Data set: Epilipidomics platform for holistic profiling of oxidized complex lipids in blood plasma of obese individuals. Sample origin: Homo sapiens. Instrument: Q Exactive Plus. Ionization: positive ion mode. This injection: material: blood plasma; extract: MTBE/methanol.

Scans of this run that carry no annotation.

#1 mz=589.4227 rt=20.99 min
<pre>
(60.049 : 42),
(193.013 : 82),
(221.114 : 66),
(319.154 : 100),
(440.775 : 45)
</pre>

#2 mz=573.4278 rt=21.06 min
<pre>
(52.016 : 6),
(61.475 : 6),
(71.424 : 100),
(72.424 : 6),
(95.086 : 9),
(97.704 : 17),
(97.710 : 11),
(109.230 : 6),
(160.307 : 6),
(164.920 : 6)
</pre>

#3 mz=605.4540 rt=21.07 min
<pre>
(57.071 : 57),
(62.937 : 38),
(69.071 : 37),
(211.763 : 35),
(221.107 : 41),
(265.180 : 61),
(292.077 : 38),
(314.784 : 32),
(457.258 : 39),
(504.352 : 41),
(517.464 : 100),
(553.099 : 45)
</pre>

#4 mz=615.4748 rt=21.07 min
<pre>
(57.071 : 43),
(89.060 : 100),
(148.811 : 45),
(192.965 : 45),
(293.167 : 50),
(489.974 : 42)
</pre>

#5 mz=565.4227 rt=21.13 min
<pre>
(57.071 : 36),
(88.955 : 34),
(101.960 : 33),
(195.099 : 100),
(196.102 : 72),
(199.874 : 30),
(248.985 : 35),
(317.716 : 37),
(523.529 : 38)
</pre>

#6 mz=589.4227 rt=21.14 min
<pre>
(62.065 : 87),
(87.078 : 83),
(107.086 : 100),
(124.860 : 90),
(238.151 : 85),
(258.959 : 81),
(296.778 : 84)
</pre>

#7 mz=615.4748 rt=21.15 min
<pre>
(57.071 : 83),
(89.060 : 48),
(105.001 : 100),
(135.866 : 28),
(283.751 : 40),
(554.748 : 33)
</pre>

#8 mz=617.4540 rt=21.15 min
<pre>
(63.003 : 58),
(63.887 : 50),
(69.070 : 100),
(83.086 : 72),
(97.102 : 77),
(144.819 : 74),
(350.211 : 65),
(383.690 : 64),
(601.805 : 74)
</pre>

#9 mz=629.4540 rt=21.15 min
<pre>
(107.924 : 82),
(199.769 : 98),
(206.929 : 78),
(542.502 : 100),
(589.800 : 94)
</pre>

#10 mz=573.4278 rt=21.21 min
<pre>
(236.758 : 99),
(265.897 : 93),
(355.814 : 100),
(439.184 : 89)
</pre>

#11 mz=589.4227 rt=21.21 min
<pre>
(62.913 : 88),
(221.958 : 90),
(282.704 : 89),
(342.038 : 100)
</pre>

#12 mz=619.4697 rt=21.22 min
<pre>
(55.055 : 47),
(57.071 : 48),
(69.071 : 87),
(81.071 : 60),
(93.071 : 39),
(95.086 : 100),
(251.128 : 44),
(279.811 : 34)
</pre>

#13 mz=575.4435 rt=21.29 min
<pre>
(55.055 : 55),
(57.071 : 60),
(67.055 : 68),
(69.071 : 63),
(71.087 : 32),
(81.070 : 100),
(83.086 : 43),
(85.102 : 35),
(95.086 : 86),
(109.101 : 45),
(159.928 : 33),
(263.259 : 35)
</pre>

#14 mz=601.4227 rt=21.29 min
<pre>
(57.071 : 48),
(67.055 : 79),
(69.071 : 63),
(71.086 : 33),
(81.071 : 91),
(83.086 : 68),
(93.070 : 45),
(95.086 : 100),
(97.102 : 37),
(109.101 : 58),
(239.784 : 34),
(335.288 : 34)
</pre>

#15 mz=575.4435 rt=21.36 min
<pre>
(51.035 : 39),
(57.071 : 49),
(69.071 : 62),
(81.070 : 100),
(83.086 : 46),
(95.086 : 70),
(468.322 : 47)
</pre>

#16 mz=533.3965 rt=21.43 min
<pre>
(55.019 : 44),
(57.071 : 100),
(66.094 : 19),
(105.002 : 24),
(107.050 : 27),
(179.106 : 28),
(180.233 : 20),
(263.163 : 32),
(273.254 : 21),
(341.259 : 23),
(392.079 : 22)
</pre>

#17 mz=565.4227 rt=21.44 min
<pre>
(281.295 : 13),
(282.279 : 97),
(299.306 : 4),
(309.326 : 17),
(310.310 : 100)
</pre>

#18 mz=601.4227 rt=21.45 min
<pre>
(55.055 : 38),
(67.055 : 56),
(81.070 : 100),
(89.061 : 43),
(95.086 : 49),
(119.086 : 38),
(233.116 : 65),
(345.146 : 41),
(501.212 : 35)
</pre>

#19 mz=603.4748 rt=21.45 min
<pre>
(69.071 : 100),
(81.071 : 66),
(83.086 : 60),
(95.086 : 54),
(109.101 : 73),
(113.050 : 35),
(135.117 : 55),
(158.035 : 42),
(306.838 : 42),
(318.044 : 38)
</pre>

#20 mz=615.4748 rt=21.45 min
<pre>
(57.071 : 100),
(71.086 : 86),
(81.070 : 38),
(82.074 : 40),
(83.086 : 40),
(85.102 : 56),
(86.097 : 38),
(89.060 : 84),
(95.086 : 83),
(96.089 : 50),
(133.086 : 54),
(155.885 : 36),
(411.350 : 36)
</pre>

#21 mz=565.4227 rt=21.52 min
<pre>
(281.295 : 17),
(282.279 : 95),
(299.305 : 4),
(309.326 : 16),
(310.310 : 100)
</pre>

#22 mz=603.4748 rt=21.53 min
<pre>
(69.071 : 52),
(81.070 : 100),
(95.086 : 73),
(158.184 : 50),
(294.842 : 51),
(598.215 : 62)
</pre>

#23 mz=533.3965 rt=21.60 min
<pre>
(57.071 : 15),
(71.086 : 6),
(85.102 : 4),
(107.049 : 100),
(108.053 : 43),
(109.056 : 5),
(149.060 : 31),
(150.063 : 18),
(151.065 : 4),
(163.112 : 10),
(164.115 : 10)
</pre>

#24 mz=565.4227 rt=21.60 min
<pre>
(57.071 : 5),
(281.296 : 11),
(282.279 : 86),
(299.306 : 4),
(309.326 : 14),
(310.310 : 100)
</pre>

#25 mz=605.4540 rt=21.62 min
<pre>
(57.071 : 64),
(67.055 : 37),
(69.071 : 47),
(71.087 : 34),
(74.097 : 100),
(83.086 : 45),
(95.086 : 37),
(97.102 : 57),
(109.102 : 51),
(284.758 : 34),
(295.238 : 37),
(426.755 : 36)
</pre>

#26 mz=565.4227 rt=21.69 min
<pre>
(51.034 : 8),
(57.071 : 8),
(123.044 : 9),
(182.057 : 11),
(281.293 : 15),
(282.279 : 100),
(309.329 : 9),
(310.310 : 68),
(316.277 : 8)
</pre>

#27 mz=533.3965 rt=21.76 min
<pre>
(57.071 : 15),
(71.086 : 9),
(85.102 : 4),
(107.050 : 100),
(108.053 : 54),
(109.055 : 7),
(149.060 : 30),
(150.063 : 23),
(151.065 : 7),
(163.111 : 9),
(164.116 : 9),
(263.163 : 4)
</pre>

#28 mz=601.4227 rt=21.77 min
<pre>
(69.071 : 47),
(72.055 : 47),
(89.060 : 100),
(102.902 : 46),
(466.675 : 53)
</pre>

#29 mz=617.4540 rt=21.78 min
<pre>
(86.097 : 100),
(86.910 : 40),
(89.060 : 28),
(135.082 : 33),
(321.345 : 34),
(396.242 : 32)
</pre>

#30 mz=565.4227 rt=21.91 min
<pre>
(57.071 : 46),
(69.071 : 24),
(83.086 : 27),
(159.902 : 22),
(282.279 : 100),
(310.311 : 89)
</pre>

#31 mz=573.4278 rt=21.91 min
<pre>
(71.087 : 97),
(92.891 : 86),
(258.848 : 72),
(422.489 : 79),
(525.722 : 100)
</pre>

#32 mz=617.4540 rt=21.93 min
<pre>
(86.097 : 100),
(95.086 : 40),
(119.960 : 38),
(156.922 : 38),
(592.890 : 49),
(600.463 : 39)
</pre>

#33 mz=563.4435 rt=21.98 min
<pre>
(57.071 : 66),
(67.055 : 39),
(69.071 : 58),
(81.070 : 41),
(107.049 : 40),
(183.200 : 38),
(195.099 : 35),
(209.117 : 100),
(449.224 : 38),
(522.557 : 38)
</pre>

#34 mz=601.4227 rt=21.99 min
<pre>
(73.965 : 50),
(89.060 : 100),
(90.012 : 54),
(309.139 : 73),
(315.747 : 69)
</pre>

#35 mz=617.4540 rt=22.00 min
<pre>
(57.071 : 63),
(67.055 : 42),
(69.071 : 41),
(71.086 : 83),
(81.070 : 51),
(89.061 : 48),
(95.086 : 71),
(97.102 : 42),
(123.117 : 33),
(313.275 : 100),
(339.289 : 55),
(361.271 : 38),
(364.449 : 34),
(389.117 : 35)
</pre>

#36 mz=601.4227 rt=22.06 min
<pre>
(89.060 : 100),
(95.086 : 91),
(103.929 : 79),
(156.970 : 74),
(387.365 : 80)
</pre>

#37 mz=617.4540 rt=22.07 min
<pre>
(55.055 : 41),
(57.071 : 99),
(69.071 : 49),
(71.086 : 37),
(81.071 : 38),
(83.086 : 53),
(85.102 : 45),
(86.097 : 78),
(95.086 : 69),
(97.102 : 42),
(135.091 : 34),
(313.272 : 100),
(339.290 : 42),
(424.489 : 35)
</pre>

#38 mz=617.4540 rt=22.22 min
<pre>
(57.847 : 5),
(71.360 : 100),
(75.243 : 4),
(86.097 : 10),
(97.705 : 24),
(244.604 : 5),
(264.008 : 5),
(400.783 : 5)
</pre>

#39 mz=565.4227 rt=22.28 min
<pre>
(54.001 : 26),
(57.071 : 100),
(71.086 : 68),
(81.071 : 70),
(83.086 : 36),
(85.102 : 33),
(95.086 : 58),
(97.102 : 33),
(109.102 : 28),
(282.278 : 80),
(310.310 : 75),
(360.676 : 26),
(382.197 : 27),
(433.529 : 27)
</pre>

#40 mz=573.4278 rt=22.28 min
<pre>
(51.500 : 6),
(53.025 : 7),
(60.613 : 7),
(62.123 : 5),
(71.423 : 100),
(71.427 : 14),
(97.708 : 23),
(108.135 : 7),
(137.694 : 6),
(545.015 : 7)
</pre>

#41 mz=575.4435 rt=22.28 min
<pre>
(81.071 : 100),
(82.036 : 72),
(89.060 : 87),
(107.087 : 84),
(186.873 : 85),
(227.121 : 88),
(273.103 : 75)
</pre>

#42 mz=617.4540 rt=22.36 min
<pre>
(75.929 : 36),
(80.035 : 35),
(86.097 : 100),
(95.086 : 40),
(108.141 : 33),
(168.216 : 39),
(213.880 : 37),
(235.939 : 35)
</pre>

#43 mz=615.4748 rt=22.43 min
<pre>
(55.975 : 58),
(89.060 : 100),
(444.420 : 68),
(576.241 : 67)
</pre>

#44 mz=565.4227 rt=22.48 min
<pre>
(57.071 : 56),
(81.070 : 67),
(92.902 : 35),
(95.086 : 70),
(109.102 : 60),
(166.921 : 36),
(282.278 : 63),
(310.310 : 100),
(343.879 : 36),
(373.356 : 33)
</pre>

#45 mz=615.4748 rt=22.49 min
<pre>
(84.912 : 70),
(89.060 : 100),
(109.982 : 39),
(237.284 : 41),
(303.763 : 43),
(351.415 : 46),
(444.080 : 52),
(488.363 : 46),
(491.854 : 44)
</pre>

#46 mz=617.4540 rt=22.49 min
<pre>
(57.071 : 52),
(69.082 : 53),
(69.877 : 51),
(72.094 : 54),
(86.097 : 100),
(95.086 : 80),
(112.947 : 49),
(123.078 : 66),
(222.985 : 58),
(286.903 : 58),
(360.857 : 58)
</pre>

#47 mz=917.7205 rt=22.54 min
<pre>
(86.097 : 77),
(93.878 : 90),
(107.086 : 69),
(169.154 : 85),
(334.944 : 71),
(335.067 : 72),
(363.206 : 84),
(742.980 : 100),
(878.696 : 73)
</pre>

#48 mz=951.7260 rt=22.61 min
<pre>
(67.055 : 100),
(69.071 : 76),
(81.071 : 72),
(95.086 : 50),
(146.983 : 48),
(277.961 : 47),
(309.668 : 53),
(417.979 : 51),
(541.761 : 54)
</pre>

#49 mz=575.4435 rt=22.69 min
<pre>
(57.078 : 50),
(60.062 : 55),
(95.086 : 100),
(337.045 : 58),
(552.687 : 61),
(559.848 : 66)
</pre>

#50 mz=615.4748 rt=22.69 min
<pre>
(57.071 : 72),
(89.060 : 90),
(90.118 : 83),
(151.113 : 100),
(152.152 : 77),
(196.107 : 68),
(455.694 : 80)
</pre>

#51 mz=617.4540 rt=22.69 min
<pre>
(65.983 : 40),
(71.092 : 42),
(82.007 : 45),
(86.097 : 100),
(95.086 : 57),
(145.825 : 44),
(177.937 : 46),
(210.252 : 49),
(250.253 : 50),
(295.231 : 41)
</pre>

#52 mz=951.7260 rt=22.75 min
<pre>
(67.055 : 59),
(69.070 : 52),
(71.086 : 58),
(71.951 : 39),
(81.071 : 100),
(83.086 : 62),
(83.966 : 36),
(95.086 : 56),
(119.086 : 60),
(270.228 : 41),
(277.193 : 50),
(340.809 : 51),
(531.885 : 57)
</pre>

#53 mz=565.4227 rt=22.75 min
<pre>
(57.071 : 100),
(81.071 : 66),
(83.086 : 57),
(85.102 : 65),
(232.921 : 55),
(310.310 : 91)
</pre>

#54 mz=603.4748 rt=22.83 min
<pre>
(55.055 : 31),
(57.071 : 29),
(67.055 : 43),
(69.071 : 100),
(81.071 : 77),
(83.086 : 69),
(95.086 : 41),
(109.102 : 32),
(121.909 : 32),
(184.147 : 33),
(349.356 : 33)
</pre>

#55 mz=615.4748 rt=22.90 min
<pre>
(79.054 : 35),
(89.060 : 100),
(95.086 : 35),
(166.828 : 33),
(434.163 : 35),
(555.404 : 33),
(594.835 : 33)
</pre>

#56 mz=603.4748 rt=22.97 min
<pre>
(55.055 : 59),
(57.071 : 49),
(67.055 : 52),
(69.071 : 100),
(81.071 : 76),
(83.086 : 44),
(93.071 : 38),
(95.086 : 91),
(97.102 : 34),
(109.101 : 50),
(121.101 : 30),
(184.051 : 29),
(188.000 : 28),
(599.877 : 34)
</pre>

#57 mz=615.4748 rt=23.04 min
<pre>
(57.071 : 99),
(69.070 : 63),
(71.086 : 97),
(87.044 : 52),
(89.060 : 99),
(95.086 : 100),
(99.006 : 52),
(103.071 : 56),
(133.086 : 65),
(569.158 : 56)
</pre>

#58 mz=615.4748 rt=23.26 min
<pre>
(57.071 : 82),
(59.925 : 36),
(62.934 : 38),
(67.055 : 55),
(69.071 : 55),
(70.941 : 36),
(71.086 : 48),
(82.960 : 45),
(89.060 : 100),
(95.086 : 54),
(105.118 : 43),
(202.819 : 43),
(383.825 : 40)
</pre>

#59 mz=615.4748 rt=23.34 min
<pre>
(57.071 : 49),
(67.055 : 39),
(81.071 : 34),
(89.060 : 100),
(95.086 : 73),
(112.974 : 38),
(131.086 : 40),
(151.114 : 41),
(163.890 : 32),
(247.131 : 40),
(257.773 : 36),
(312.714 : 38),
(449.304 : 48)
</pre>

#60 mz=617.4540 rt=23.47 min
<pre>
(69.071 : 45),
(86.097 : 94),
(93.861 : 45),
(95.086 : 100),
(247.760 : 44)
</pre>

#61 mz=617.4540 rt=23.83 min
<pre>
(67.055 : 47),
(81.070 : 43),
(114.979 : 47),
(133.086 : 38),
(247.130 : 100),
(248.134 : 70),
(358.227 : 44),
(617.462 : 50)
</pre>

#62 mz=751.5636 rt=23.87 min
<pre>
(58.046 : 4),
(69.071 : 5),
(86.097 : 100),
(87.100 : 13),
(163.815 : 5),
(227.831 : 6),
(331.759 : 4),
(607.000 : 5),
(725.348 : 6)
</pre>

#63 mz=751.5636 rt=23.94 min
<pre>
(57.071 : 5),
(86.097 : 100),
(87.101 : 11),
(227.830 : 7),
(463.482 : 5),
(549.426 : 5)
</pre>

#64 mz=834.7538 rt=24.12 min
<pre>
(67.055 : 54),
(69.071 : 64),
(83.086 : 56),
(91.058 : 65),
(95.086 : 96),
(167.055 : 73),
(184.073 : 100),
(243.036 : 58),
(349.822 : 47),
(583.259 : 51)
</pre>

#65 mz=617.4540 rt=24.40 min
<pre>
(99.135 : 81),
(155.044 : 81),
(239.265 : 100),
(502.928 : 83)
</pre>

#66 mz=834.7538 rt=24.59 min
<pre>
(69.071 : 47),
(87.911 : 45),
(91.058 : 100),
(95.086 : 54),
(170.022 : 49),
(184.072 : 48),
(216.758 : 46),
(759.271 : 53),
(787.159 : 60)
</pre>

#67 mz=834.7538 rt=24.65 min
<pre>
(62.002 : 42),
(71.086 : 53),
(91.058 : 100),
(112.127 : 51),
(184.074 : 65),
(594.076 : 55),
(720.518 : 54)
</pre>

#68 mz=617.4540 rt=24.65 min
<pre>
(55.055 : 92),
(86.097 : 100),
(232.059 : 87),
(309.208 : 77),
(335.874 : 89),
(353.850 : 75),
(524.362 : 79),
(527.291 : 86)
</pre>

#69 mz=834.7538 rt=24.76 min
<pre>
(69.071 : 49),
(91.058 : 92),
(109.103 : 49),
(184.073 : 100),
(308.088 : 52),
(394.832 : 46),
(560.065 : 50)
</pre>

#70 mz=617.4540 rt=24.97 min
<pre>
(57.088 : 7),
(62.881 : 6),
(67.599 : 5),
(71.340 : 18),
(71.345 : 100),
(84.143 : 6),
(97.704 : 25),
(98.647 : 8),
(127.215 : 6),
(131.685 : 6),
(150.778 : 7),
(167.352 : 7),
(466.089 : 6)
</pre>
